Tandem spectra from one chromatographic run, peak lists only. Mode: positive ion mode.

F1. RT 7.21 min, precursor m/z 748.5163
748.5165 100
746.8336 1
746.5042 1
746.1746 1
745.8501 1
745.5135 3
745.1799 3
744.8466 2
720.9980 1
720.4980 4
719.9973 14
719.4951 21
702.4703 1
157.0932 1

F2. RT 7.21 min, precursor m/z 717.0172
715.4822 26
715.2197 21
715.1561 22
714.9830 23
714.4971 57
714.2297 22
713.9941 94
713.4937 90
698.9736 32
698.4695 37
687.7986 17
215.1415 26
206.1180 14
177.0923 18
157.0932 100
99.0427 25

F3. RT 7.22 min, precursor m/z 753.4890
751.8372 14
751.5043 27
751.2567 2
751.1701 37
751.0197 9
750.8360 31
750.7533 4
750.5212 28
750.0209 68
749.5186 20
749.0170 3
736.5005 3
736.1612 3
721.5012 6
720.9999 16
720.4977 47
719.9964 85
719.4944 100

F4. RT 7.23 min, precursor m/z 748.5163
748.5159 100
746.5021 1
746.1711 1
745.8433 1
745.5141 2
745.1815 2
744.8447 1
720.4969 2
719.9971 6
719.4944 9
157.0945 1

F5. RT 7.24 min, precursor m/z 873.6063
873.6074 100
871.5980 1
853.2360 1
849.2403 1
848.9025 1
848.5803 1
848.2395 1
847.2553 1
846.5880 1
846.0918 4
845.5882 14
845.0881 36
844.5872 43
844.0839 2
843.5729 3
838.8269 1
837.5769 1
837.0656 1
836.5690 1
827.5546 1
819.8835 1
819.5499 2
819.2183 3
818.8849 2
793.0488 1
792.5427 2
785.1989 1
770.5240 1
764.8612 1
764.5283 3
764.1865 1
749.5178 1
749.0182 3
748.5151 3
719.9933 2
719.4933 3

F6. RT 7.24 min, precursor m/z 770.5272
770.5277 100
768.7642 1
768.5165 1
767.8141 1
767.7214 1
767.4772 2
767.1440 1
766.8329 1
754.5076 1
751.4951 1
751.1693 2
750.8367 2
750.7664 1
745.5093 1
745.1844 2
744.8431 2
742.5161 1
742.1595 1
741.8272 1
741.4982 1
726.8185 1
722.1530 2
721.8167 2
721.4823 1
719.9943 1
719.4990 1
718.4891 1
717.4750 1
717.1503 1
712.8148 1
712.4758 2
712.1421 1
685.4429 1
99.0419 1

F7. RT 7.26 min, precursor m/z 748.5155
748.5153 100
746.5011 1
746.1664 1
745.5110 1
745.1807 1
720.4990 1
719.9962 2
719.4939 3
157.0930 1

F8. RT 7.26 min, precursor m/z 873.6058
873.6060 100
871.9233 1
871.5929 1
853.5717 1
853.2412 1
848.9062 1
848.5637 1
848.2385 1
847.2520 1
846.0875 2
845.5884 8
845.0868 19
844.5849 26
844.0723 1
843.5750 2
838.5609 1
827.8094 1
827.5579 1
819.8849 1
819.5499 2
819.2188 3
818.8802 3
813.5565 1
793.0389 1
792.5438 1
785.5261 1
783.8758 1
770.5195 1
764.8607 1
764.5276 2
764.1929 1
749.5187 2
749.0165 2
748.5157 3
719.4938 1
175.1069 1

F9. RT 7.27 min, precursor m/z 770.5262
770.5262 100
769.0234 1
768.7736 1
768.5216 1
768.1422 1
767.8185 1
767.4821 1
767.1423 2
767.0248 1
766.8041 1
754.2617 1
751.5050 1
751.1689 2
750.8324 2
745.5099 1
745.1774 2
744.8436 1
741.8216 1
741.5008 1
722.4792 1
722.1442 1
721.8132 2
721.4829 2
719.4897 1
713.1461 1
712.8077 1
712.4746 2
712.1414 1
707.4650 1
686.4388 1
685.4378 1
157.0925 1

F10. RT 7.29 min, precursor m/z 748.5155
748.5153 100
746.5018 1
746.1655 1
745.5084 1
745.1790 1
719.4960 1
157.0932 1

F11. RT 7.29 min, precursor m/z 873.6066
873.6061 100
853.9055 1
853.5762 1
853.2400 1
852.9063 1
847.5831 1
847.2518 1
846.0945 1
845.5878 4
845.0864 10
844.5845 13
844.0762 1
843.5740 1
827.5622 1
827.3079 1
820.2238 1
819.8847 1
819.5519 2
819.2177 3
818.8835 2
770.5197 1
764.8636 1
764.5261 1
764.1888 1
750.0183 1
749.5190 2
749.0154 2
748.5168 3
186.0975 1
175.1059 1
117.0554 1

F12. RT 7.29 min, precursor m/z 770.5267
770.5259 100
767.8159 1
767.4800 1
767.1412 1
766.8130 1
755.5014 1
751.5031 1
751.1730 1
750.8362 1
746.4920 1
745.8405 1
745.5093 1
745.1796 1
744.8461 1
741.8148 1
741.4949 1
728.9858 1
722.4873 1
722.1509 2
721.8211 2
721.4834 2
712.8024 1
712.4726 1
712.1422 1
707.8043 1
707.4757 1
707.1370 1
686.4402 1
685.4383 1
215.1452 1
157.0942 2
99.0415 1

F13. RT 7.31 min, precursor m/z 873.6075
873.6069 100
853.5782 1
853.2393 1
852.9047 1
845.5872 2
845.0870 5
844.5851 6
843.5789 1
819.8826 1
819.5511 1
819.2175 2
818.8856 2
764.5256 1
764.1959 1
749.5203 1
749.0169 2
748.5161 2
117.0563 1

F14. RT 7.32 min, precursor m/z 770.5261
770.5258 100
769.0161 1
768.7733 1
768.4879 1
768.2320 1
767.8085 1
767.4824 2
767.1461 1
766.8168 1
751.5057 1
751.1705 1
750.8376 1
746.5015 2
746.1731 1
745.8550 1
745.5128 1
745.1781 1
744.8441 1
741.4993 1
728.7368 1
722.4832 1
722.1540 2
721.8179 3
721.4854 2
712.8106 1
712.4772 1
712.1388 1
707.4713 1
707.1478 1
706.8043 1
686.4393 1
685.4379 1
157.0933 2

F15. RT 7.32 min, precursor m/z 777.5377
777.5370 100
776.0208 2
775.8510 3
775.5140 3
775.1894 2
774.8549 2
774.5248 1
774.1965 2
773.8579 1
756.1737 2
755.8416 3
755.5087 3
751.1684 1
750.0230 2
749.5194 9
749.0173 27
748.5162 42
722.1528 2
721.8215 3
721.4873 3
157.0946 1

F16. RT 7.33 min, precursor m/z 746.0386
744.4946 16
744.2426 16
744.0110 24
743.5156 58
743.2469 13
743.0157 95
742.5149 100
728.4915 12
727.9955 11
727.4915 20
722.4860 22
722.1551 25
721.8204 51
721.4855 46
697.7974 11
687.7950 14
687.4675 13
429.2745 13
371.2305 12
215.1426 25
206.1168 17
157.0937 83
99.0428 18

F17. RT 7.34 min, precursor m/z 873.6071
873.6071 100
871.5884 1
853.5795 1
853.2439 1
852.9066 1
845.5891 1
845.0862 2
844.5847 3
844.0786 1
843.5753 1
819.5508 1
819.2188 2
818.8854 1
764.8600 1
764.5240 1
749.5190 1
749.0195 2
748.5156 2
117.0565 1

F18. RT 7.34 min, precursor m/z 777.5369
777.5370 100
776.0215 2
775.8481 3
775.5198 3
775.1918 2
774.8547 2
774.5319 1
774.1924 1
773.8631 1
756.5151 1
756.1760 2
755.8417 2
755.5078 2
750.0204 1
749.5190 6
749.0176 17
748.5163 24
742.5144 1
739.7484 1
722.1555 1
721.8210 2
721.4875 1
157.0933 1

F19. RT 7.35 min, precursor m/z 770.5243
770.5245 100
769.0135 2
768.5157 2
768.1601 1
767.4854 2
767.2384 1
755.5004 2
754.5112 2
750.8262 1
746.4944 2
746.1684 2
745.8273 1
745.1750 1
741.8307 1
741.5002 2
741.1599 2
740.8344 2
729.4854 1
722.4896 3
722.1519 2
721.8169 5
721.4859 4
716.8123 1
712.1401 1
707.8160 1
707.4716 1
707.1412 2
706.8101 2
686.4420 2
685.4374 3
157.0930 4
99.0424 1

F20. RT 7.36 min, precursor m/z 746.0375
744.4999 22
744.2452 25
744.0060 29
743.7499 19
743.5130 55
743.0170 100
742.5143 92
728.4943 19
727.9906 14
727.4915 17
722.4933 15
722.1516 33
721.8187 47
721.4852 49
429.2761 15
215.1405 19
206.1170 28
177.0925 16
157.0935 70
99.0415 17

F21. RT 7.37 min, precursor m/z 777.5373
777.5370 100
776.0188 1
775.8533 3
775.5219 3
775.1894 2
774.8532 2
774.5255 1
774.1939 1
773.8575 1
756.5109 1
756.1774 1
755.8427 2
755.5068 2
750.0198 1
749.5194 3
749.0173 10
748.5150 15
722.1558 1
721.8190 1
721.4891 1
157.0932 1

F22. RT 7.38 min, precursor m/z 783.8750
783.8755 63
780.5280 4
780.2020 2
780.0453 3
765.8636 2
765.5243 5
765.2682 2
765.1960 7
764.8613 13
764.5280 25
764.1936 21
756.1748 3
755.8431 5
755.5071 4
750.5182 3
750.0195 10
749.5190 31
749.0166 73
748.5154 100
722.1553 2
721.8177 3
721.4820 3

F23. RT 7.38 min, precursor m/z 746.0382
744.4944 36
744.2429 49
743.9953 52
743.7524 29
743.5139 71
743.0137 97
742.5121 100
722.4888 34
722.1552 52
721.8193 68
721.4843 75
716.8123 20
687.7971 20
429.2766 19
215.1417 19
206.1154 21
157.0932 80
99.0427 18

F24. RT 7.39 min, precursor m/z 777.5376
777.5374 100
776.0211 1
775.8541 2
775.5205 3
775.1887 3
774.8556 2
774.5262 1
774.1917 1
773.8546 1
756.5076 1
756.1754 1
755.8433 2
755.5087 2
749.5188 1
749.0187 4
748.5155 7
722.1547 1
721.8228 1
721.4876 1
157.0928 1

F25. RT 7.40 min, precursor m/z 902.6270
902.6269 100
900.9421 1
900.6165 1
899.2372 1
875.1136 4
874.6113 13
874.1089 33
873.6067 42
873.1006 3
872.9247 1
872.5967 3
872.2559 1
854.2477 1
853.9131 2
853.5767 4
853.2414 2
852.9108 2
847.5889 1
847.2537 1
839.5685 1
839.2331 2
838.9023 4
838.5687 4
838.2310 3
823.8904 1
822.0668 1
821.5641 2
783.5375 1
778.5417 2
778.0408 3
777.5375 4
764.8623 1
764.5270 1
764.1983 1
749.0169 1
748.5174 2

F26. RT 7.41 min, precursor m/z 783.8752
783.8755 100
781.5188 3
781.1875 2
781.0234 2
780.8558 3
780.7701 2
780.5262 8
780.2870 2
780.1926 4
780.0442 6
765.7654 2
765.5235 7
765.2665 4
765.1958 8
765.0215 2
764.8628 18
764.5274 31
764.1925 28
761.1752 2
760.8405 2
756.5096 2
756.1741 3
755.8455 8
755.5115 6
750.5188 2
750.0231 5
749.5198 17
749.0179 40
748.5148 60
741.1647 2
739.7549 2
726.8152 2
726.4875 3
722.1539 3
721.8219 3
721.4874 3

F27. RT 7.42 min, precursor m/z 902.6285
902.6284 100
900.6216 1
899.5681 1
899.2319 1
875.1100 2
874.6105 10
874.1089 25
873.6064 31
873.0994 2
872.9170 1
872.5945 2
872.2536 1
867.0912 1
857.5803 1
853.5780 3
853.2394 2
852.9124 2
847.2480 1
839.5625 1
839.2350 2
838.8988 3
838.5675 4
838.2311 2
822.0671 1
821.5674 1
789.8614 1
789.5358 1
783.8749 1
779.0425 1
778.5413 1
778.0403 3
777.5375 4
764.5308 2
764.1917 1
175.1076 1
117.0562 1

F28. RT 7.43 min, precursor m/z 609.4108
609.4103 100
591.0644 1
590.7351 2
590.3952 3
590.0615 4

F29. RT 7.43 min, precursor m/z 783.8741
783.8748 100
782.1709 2
781.4988 2
781.1890 2
781.0195 2
780.8526 4
780.7671 3
780.5278 8
780.2672 2
780.1873 3
780.0391 8
766.0101 2
765.7671 2
765.5209 8
765.2649 3
765.1960 9
764.8612 20
764.5281 32
764.1922 24
760.8461 3
756.5065 2
756.1768 4
755.8422 7
755.5073 5
750.0192 3
749.5165 6
749.0180 14
748.5151 23
741.1653 3
726.8245 2
726.4866 3
726.1493 2
722.4937 2
722.1488 2
721.8155 3
721.4861 3

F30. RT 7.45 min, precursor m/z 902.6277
902.6282 100
901.1179 1
900.9459 1
900.6141 1
899.5779 1
899.2347 1
898.9107 1
875.1118 2
874.6104 5
874.1089 15
873.6068 20
873.1007 1
872.9232 1
872.5933 2
864.0848 1
853.9081 1
853.5800 1
853.2346 1
852.9064 1
839.2304 1
838.8996 2
838.5644 4
838.2325 2
824.5549 1
824.2258 1
823.5591 1
789.8646 1
784.2075 1
783.8779 1
779.0394 1
778.5399 2
778.0378 4
777.5359 4
764.5281 1
175.1066 1
117.0563 1

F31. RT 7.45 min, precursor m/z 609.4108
609.4101 100
591.0642 1
590.7330 2
590.3981 2
590.0608 3
389.2431 1
186.9704 1

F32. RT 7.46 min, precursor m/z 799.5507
799.5499 100
797.8776 2
797.5256 2
796.9894 2
795.8606 2
795.5396 2
784.5444 2
784.2126 2
783.8752 2
783.5359 3
779.5281 2
775.8616 3
775.5233 7
775.1905 9
774.8559 7
773.8580 3
770.5177 2
770.1784 2
765.2635 2
764.5286 2
756.1754 3
755.8440 4
755.5089 5
754.7621 2
754.5123 2
754.2572 2
741.8372 3
741.4987 6
741.1669 11
740.8304 9
736.5018 2
157.0924 2

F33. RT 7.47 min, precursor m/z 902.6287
902.6285 100
900.9640 1
900.6193 1
899.5856 1
899.2404 1
875.1156 1
874.6066 3
874.1105 7
873.6061 9
873.2536 1
873.0997 1
872.9264 1
872.5928 1
872.2573 1
853.5728 1
853.2414 1
843.2452 1
839.5726 1
839.2370 1
838.9002 2
838.5669 2
838.2341 1
824.2224 1
823.8950 1
823.5535 1
808.0628 1
807.5639 1
789.8629 1
783.8776 1
779.0348 1
778.5400 1
778.0385 3
777.5389 3
563.3774 1
175.1062 1
117.0566 1

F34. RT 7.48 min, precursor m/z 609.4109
609.4109 100
590.7335 1
590.3935 1
590.0621 1

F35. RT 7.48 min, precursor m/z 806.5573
806.5582 100
804.8779 12
804.5433 17
804.2094 13
803.8913 5
803.5569 8
803.2226 10
802.8891 7
791.0395 1
790.7799 1
790.1951 1
789.8663 1
789.5330 2
784.8815 2
784.5435 4
784.2080 7
783.8757 11
783.5396 10
783.2034 1
782.8704 1
779.0405 2
778.5403 9
778.0385 27
777.5378 38
765.7684 1
765.5159 2
765.2691 2
765.1945 1
765.0151 1
764.8619 2
764.5283 4
764.1910 4
756.1771 1
755.8455 1
755.5068 1
157.0938 1

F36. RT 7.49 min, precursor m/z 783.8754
783.8758 100
781.5085 2
781.2673 2
781.1912 3
781.0120 2
780.8595 4
780.7623 2
780.5289 9
780.2762 2
780.1900 4
780.0439 7
765.7657 2
765.5245 5
765.2683 3
765.1959 6
765.0153 1
764.8641 13
764.5277 21
764.1931 18
761.1840 2
760.8458 2
760.5170 2
760.1734 2
756.1806 3
755.8433 3
755.5046 2
749.5264 2
749.0204 2
748.5192 3
741.4998 1
741.1694 2
731.4887 2
726.8238 2
726.4785 2
726.1558 2
721.8165 2

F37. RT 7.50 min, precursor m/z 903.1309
903.1306 100
901.6197 11
900.6189 1
874.6074 2
874.1083 4
873.6065 4
873.1051 1
872.9255 1
872.5930 2
872.2584 1
857.9178 1
857.5786 1
843.5733 1
843.2330 1
839.2328 1
838.8990 1
838.5672 1
823.8882 1
789.8654 1
778.5378 1
778.0408 2
777.5385 3
175.1060 1
117.0566 1

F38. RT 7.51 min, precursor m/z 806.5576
806.5587 100
805.0370 1
804.8765 7
804.5422 10
804.2089 7
803.8906 4
803.5579 8
803.2244 11
802.8885 5
791.0336 1
790.7826 1
790.5306 1
789.8707 1
789.5261 1
784.8745 1
784.5437 3
784.2076 7
783.8763 9
783.5395 9
783.2030 1
782.8679 1
779.0392 1
778.5417 5
778.0396 17
777.5378 26
775.5259 1
765.7672 1
765.5170 2
765.2576 1
765.1981 1
765.0107 1
764.8644 2
764.5284 3
764.1922 2
755.8422 1
157.0933 1

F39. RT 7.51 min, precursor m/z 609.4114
609.7454 100
609.4109 83
609.0732 7
608.7390 7

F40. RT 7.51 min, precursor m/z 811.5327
809.8801 22
809.5476 30
809.2142 35
809.0677 7
808.8804 24
808.5635 22
808.0641 61
807.5627 40
807.0605 4
791.0307 4
790.7841 3
790.5368 5
790.2018 10
789.8685 14
789.5309 10
784.8781 3
784.5435 5
784.2106 9
783.8760 13
783.5425 13
783.2044 2
779.5444 7
779.0417 18
778.5411 54
778.0396 95
777.5369 100
765.5244 5
765.2673 2
765.1960 6
764.8630 9
764.5280 12
764.1935 10
756.5075 2
756.1779 5
755.8475 3
755.5076 5

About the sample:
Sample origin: Paenibacillus
Mass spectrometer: impact HD
Preparation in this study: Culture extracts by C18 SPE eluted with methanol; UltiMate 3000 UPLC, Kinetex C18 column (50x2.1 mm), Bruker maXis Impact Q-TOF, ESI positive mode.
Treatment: no additive
Medium: BHI
Time: 96 h
Material: bacterial culture extract
Study: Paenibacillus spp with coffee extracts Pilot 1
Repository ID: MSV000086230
